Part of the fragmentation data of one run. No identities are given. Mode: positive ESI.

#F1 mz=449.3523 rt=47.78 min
strong (>30%): 141.0651 142.0392 289.2112 290.1580 291.1384
medium (5-30%): 85.0454 99.0496 100.1029 143.1249 148.9266 149.9080 150.9260 307.2339 308.2184 309.2262 431.3570

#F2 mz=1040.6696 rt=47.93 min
strong (>30%): 536.5425 1022.6933
medium (5-30%): 518.7315 554.4563 638.5366 698.5756 860.7764 878.1434 878.7982
weak (<5%): 977.4879 982.7410 997.3262 1004.5960 1010.8930 1024.0106

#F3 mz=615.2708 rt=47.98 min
strong (>30%): 239.2212 597.7231 598.3329
medium (5-30%): 240.2642 241.1612 327.3809 328.3257 329.3069 340.0542 341.0858 342.0667
weak (<5%): 607.3571

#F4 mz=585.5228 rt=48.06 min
strong (>30%): 203.0668 269.2413 529.3831 585.5295
medium (5-30%): 127.9951 129.1517 131.0393 145.1004 157.0929 159.0573 171.0139 177.0823 185.1523 187.1208 189.1529 201.1403 213.1671 225.1404 227.1705 263.3140 271.2275 281.2780 287.1873 299.2946 343.3297 353.3816 567.4175 568.3917

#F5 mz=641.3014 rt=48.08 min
strong (>30%): 517.5779 623.6130 624.6105
medium (5-30%): 195.0488 204.2453 267.3088 280.2884 353.3579 355.1169 433.4333 447.9883 451.3279 471.3966 483.3640 489.4781 495.7732 523.5183 536.6001 564.1347 581.6511 582.5068 583.5060 584.3456 585.6029 595.6375 599.7930 604.4505 606.5989

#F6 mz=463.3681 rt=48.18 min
strong (>30%): 85.0456 99.0590 141.1401 142.1346 155.0805 290.1564 291.2370 304.1894 305.2177 308.2747 309.2004 322.2881 323.2547 445.4635 446.2655
medium (5-30%): 83.0567 86.1154 100.1332 149.1137 157.1567 193.1435 289.3092 303.2411 307.3741 351.3003 403.4443 419.4810 427.4713

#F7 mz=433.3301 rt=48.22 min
strong (>30%): 127.0213 141.0511 275.0886 289.1835 321.0209
medium (5-30%): 85.0257 99.0343 149.0554 208.9455 293.1526 307.1750 319.0168 322.9481 415.5020 416.4659
weak (<5%): 83.0626 123.0348 210.9636 313.3547 373.3290 387.4597 391.4033

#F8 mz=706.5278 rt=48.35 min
strong (>30%): 183.9698
medium (5-30%): 184.9581 185.9672
weak (<5%): 688.5996

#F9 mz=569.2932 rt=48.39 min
strong (>30%): 457.1684
medium (5-30%): 401.1061 513.2309

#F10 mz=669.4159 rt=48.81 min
strong (>30%): 611.5423 651.5948 652.5813
medium (5-30%): 279.3025 283.2174 293.3180 305.1843 357.2719 363.4027 376.3931 381.2914 405.1133 423.2937 426.4634 440.3680 495.5179 524.6203 543.7429 544.6799 563.5356 571.7434 581.5776 609.4710 614.4191 625.1492 634.5804 637.4102 641.9334

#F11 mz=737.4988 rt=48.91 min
strong (>30%): 184.0728
medium (5-30%): 185.0764 248.9047 316.6766 346.8972 459.9737 639.4396 641.3072
weak (<5%): 97.0093 355.1760

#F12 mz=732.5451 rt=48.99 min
strong (>30%): 184.0255
medium (5-30%): 185.0204 186.0100
weak (<5%): 715.6017

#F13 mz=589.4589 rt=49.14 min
strong (>30%): 571.5634 572.5650
medium (5-30%): 271.1977 308.3680 313.2403 319.3018 327.3554 339.2794 453.4186 501.6873 529.4515 531.3907 543.4283 553.5416 554.4978
weak (<5%): 247.1440 297.2722 325.3312 348.8846 375.2337 394.6829 429.5017 459.4798 473.3348 515.5952 530.5213 557.5024 562.4520

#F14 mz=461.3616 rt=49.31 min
strong (>30%): 99.0300 141.0428 155.0605 289.0956 303.0924 307.1418
medium (5-30%): 85.0662 113.1001 148.9138 321.2072

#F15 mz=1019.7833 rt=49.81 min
strong (>30%): 759.7903 793.7267 889.9827 939.2739 1001.1627 1001.8835
medium (5-30%): 385.2909 437.3287 442.1505 475.3188 489.4352 499.5828 508.4971 573.5055 582.2806 627.6860 635.8829 647.6288 683.6361 689.1595 833.4423 836.6113 898.8118 908.6298 934.6512 941.9301 983.7017 1002.7867

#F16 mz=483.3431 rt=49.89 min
strong (>30%): 483.3426
medium (5-30%): 254.2477 255.2507 329.1718 343.1873
weak (<5%): 95.0847 145.1865 171.0046 182.8948 226.2160 227.2196 251.2220 253.2625 256.2560 271.2719 272.2768 273.9320 282.2784 283.2820 284.2838 323.1747 383.0257 423.3832 444.1956 463.6866

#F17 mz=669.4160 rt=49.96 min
strong (>30%): 611.4133
medium (5-30%): 295.3213 311.2743 365.2292 422.1617 443.5258 543.4855 593.4285 609.4546 613.1676 622.5820 624.3972 625.6034 651.5773 652.4852 660.6033
weak (<5%): 191.0476 283.3498 341.3785 442.6560 449.3329 463.0392 483.3770 489.5842 507.7816 575.4586 633.7596 635.8592

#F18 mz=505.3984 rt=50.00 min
strong (>30%): 487.5241 488.4919
medium (5-30%): 137.1579 261.2195 281.1284 299.3030 300.1817 321.3574 334.7585 363.7491 409.3796 411.2769 416.0194 418.8978 428.3121 429.5048 431.4453 445.3755 446.2086 448.4678 459.4880 460.4809 463.7196 464.6743 469.5379 470.4721 485.3615 497.1474

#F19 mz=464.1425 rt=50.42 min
strong (>30%): 343.0147 361.0254
medium (5-30%): 92.0903 147.0648 149.0439 151.0412 217.9415 341.0160 342.0192 359.0281 360.0301 431.0866

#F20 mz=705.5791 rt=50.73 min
strong (>30%): 184.0729
medium (5-30%): 185.0765 186.0773

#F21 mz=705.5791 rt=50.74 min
strong (>30%): 184.0040
medium (5-30%): 184.9895 185.9961 686.6004 687.6282

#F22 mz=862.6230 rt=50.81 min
strong (>30%): 520.5625 844.7041
medium (5-30%): 538.5294 677.6533
weak (<5%): 682.6119 700.5304 845.4568

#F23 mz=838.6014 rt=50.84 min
strong (>30%): 653.6014
medium (5-30%): 627.6406 651.5988 652.6787
weak (<5%): 654.2929 780.7128

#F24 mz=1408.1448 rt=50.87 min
strong (>30%): 703.7365 704.6605 886.7272 887.6935
medium (5-30%): 705.6251 888.6835
weak (<5%): 686.6686 717.6881 718.6772

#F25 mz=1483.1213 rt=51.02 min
strong (>30%): 703.5924 704.6447 780.6206 781.7349 963.6211 964.6863
medium (5-30%): 794.6909 795.6161

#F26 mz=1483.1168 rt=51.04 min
strong (>30%): 703.6730 780.6722 963.7271
medium (5-30%): 794.6984

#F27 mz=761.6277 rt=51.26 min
strong (>30%): 184.0281
medium (5-30%): 185.0574 620.7247 718.5604 743.9107
weak (<5%): 282.9969 576.6786 663.6090 701.7908

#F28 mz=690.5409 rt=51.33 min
strong (>30%): 184.0336

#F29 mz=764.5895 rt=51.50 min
strong (>30%): 184.0730
medium (5-30%): 337.2729 623.5023 666.4578

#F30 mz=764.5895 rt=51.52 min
strong (>30%): 623.5690 706.5538
medium (5-30%): 183.9966 579.6006 666.6387
weak (<5%): 578.6298

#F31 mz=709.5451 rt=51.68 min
strong (>30%): 184.0732 185.0767
medium (5-30%): 186.0774
weak (<5%): 124.9996 187.0809

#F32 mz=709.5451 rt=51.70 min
strong (>30%): 183.9955 184.9994
medium (5-30%): 185.9941

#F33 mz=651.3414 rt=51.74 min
strong (>30%): 295.2896 322.0604 634.2882
medium (5-30%): 277.3095 632.6905
weak (<5%): 341.3680

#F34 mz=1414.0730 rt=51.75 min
strong (>30%): 706.6737 707.6007
medium (5-30%): 708.5841 720.6564 721.6260 889.6508 890.6833
weak (<5%): 1354.0142

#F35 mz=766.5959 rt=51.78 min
strong (>30%): 625.5701 707.5287
medium (5-30%): 184.0130 583.5231 623.5525 624.6158 708.5887

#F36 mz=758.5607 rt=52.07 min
strong (>30%): 183.9890
medium (5-30%): 184.9789 186.0187 604.5860 699.5108
weak (<5%): 280.9883 429.0278 503.2161 698.6893

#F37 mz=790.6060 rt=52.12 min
strong (>30%): 605.6503 732.6243
medium (5-30%): 184.0020 603.6259 604.6770 649.6222 692.5381 731.5919
weak (<5%): 730.6296 772.7516

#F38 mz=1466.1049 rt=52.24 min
strong (>30%): 732.6695 733.6637 734.6585
medium (5-30%): 746.6588 747.6741 748.6788 916.7771
weak (<5%): 915.7787 1407.1167

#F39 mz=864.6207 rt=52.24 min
strong (>30%): 522.5235
medium (5-30%): 184.0724 256.2627 284.2939 302.3036 540.5328 669.8453
weak (<5%): 92.0239 143.9525 238.9513 273.9904 582.8630 611.1980 671.4203 692.9631 805.1285 845.8549 855.7678

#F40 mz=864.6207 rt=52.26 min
strong (>30%): 540.5434
medium (5-30%): 522.6560 679.6313 702.5024 806.6557
weak (<5%): 541.1851 653.6108

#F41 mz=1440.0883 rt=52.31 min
strong (>30%): 706.6778 707.6871 732.6953 733.6881
medium (5-30%): 708.6819 720.7000 721.7172 734.6769 746.7132 747.7102 890.7721 915.7563 916.7758 1380.1548
weak (<5%): 889.7235 1381.2289

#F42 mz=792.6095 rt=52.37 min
strong (>30%): 184.0729
medium (5-30%): 146.9815 587.4995 609.4854 694.4684
weak (<5%): 185.0759

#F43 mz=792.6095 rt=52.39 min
strong (>30%): 733.5272 734.6315
medium (5-30%): 184.0472 607.6395 609.6273 651.5589
weak (<5%): 754.6347

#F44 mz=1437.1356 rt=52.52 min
strong (>30%): 705.6832 732.6156 915.6665
medium (5-30%): 746.6558
weak (<5%): 705.0043 719.7234 733.5593 916.6823

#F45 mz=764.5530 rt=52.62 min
strong (>30%): 184.0240
medium (5-30%): 524.3869 623.5712
weak (<5%): 579.5928 706.6576

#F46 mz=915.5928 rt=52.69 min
strong (>30%): 184.0730 315.2677 341.3046 371.2939 655.5638
medium (5-30%): 131.0852 217.1945 297.2575 333.2769 389.3056 732.5513
weak (<5%): 95.0849 104.1062 123.1171 133.1010 189.1639 201.1623 203.1788 277.9083 331.2651 353.2810 387.2901 815.1197

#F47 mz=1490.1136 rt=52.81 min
strong (>30%): 732.5710 733.5807 758.5834 759.5909
medium (5-30%): 746.5662 747.5638 772.5845 773.6420 941.7477 1432.0441
weak (<5%): 915.6633 916.6680 942.6073

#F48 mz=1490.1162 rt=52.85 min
strong (>30%): 732.5930 758.5990
medium (5-30%): 746.6151 772.6118 915.7051 941.6185 1431.0254

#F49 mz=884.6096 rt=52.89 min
strong (>30%): 183.9969 262.1609 278.9183 304.0869 310.0361 353.2792 504.3757 605.6597 609.6861 690.4025 711.7399 719.9253 742.0498 822.7206 824.5725 866.7615 867.6656 876.7409
medium (5-30%): 476.3860 524.6429 529.6823 590.9933 630.4507 725.6824 826.6033 827.7606 857.3707 865.9316

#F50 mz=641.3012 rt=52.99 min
strong (>30%): 267.2512 624.2930
medium (5-30%): 340.0710 622.9830

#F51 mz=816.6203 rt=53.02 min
strong (>30%): 631.6126 758.6354
medium (5-30%): 184.0935 605.6824 629.5656 630.7293 675.6387 718.6515 757.6581 798.8951 799.7133
weak (<5%): 617.7110

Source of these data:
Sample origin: Homo sapiens
Acquired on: LTQ Orbitrap Velos
Preparation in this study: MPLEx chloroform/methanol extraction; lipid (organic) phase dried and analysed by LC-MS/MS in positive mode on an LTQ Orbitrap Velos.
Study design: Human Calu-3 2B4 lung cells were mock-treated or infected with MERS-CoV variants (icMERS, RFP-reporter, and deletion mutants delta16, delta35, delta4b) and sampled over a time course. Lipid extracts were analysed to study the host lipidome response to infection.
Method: lipidomics, positive mode
Time: 3 hours
Treatment: MERS-CoV delta16 mutant infection
Material: Calu-3 2B4 cells
Project: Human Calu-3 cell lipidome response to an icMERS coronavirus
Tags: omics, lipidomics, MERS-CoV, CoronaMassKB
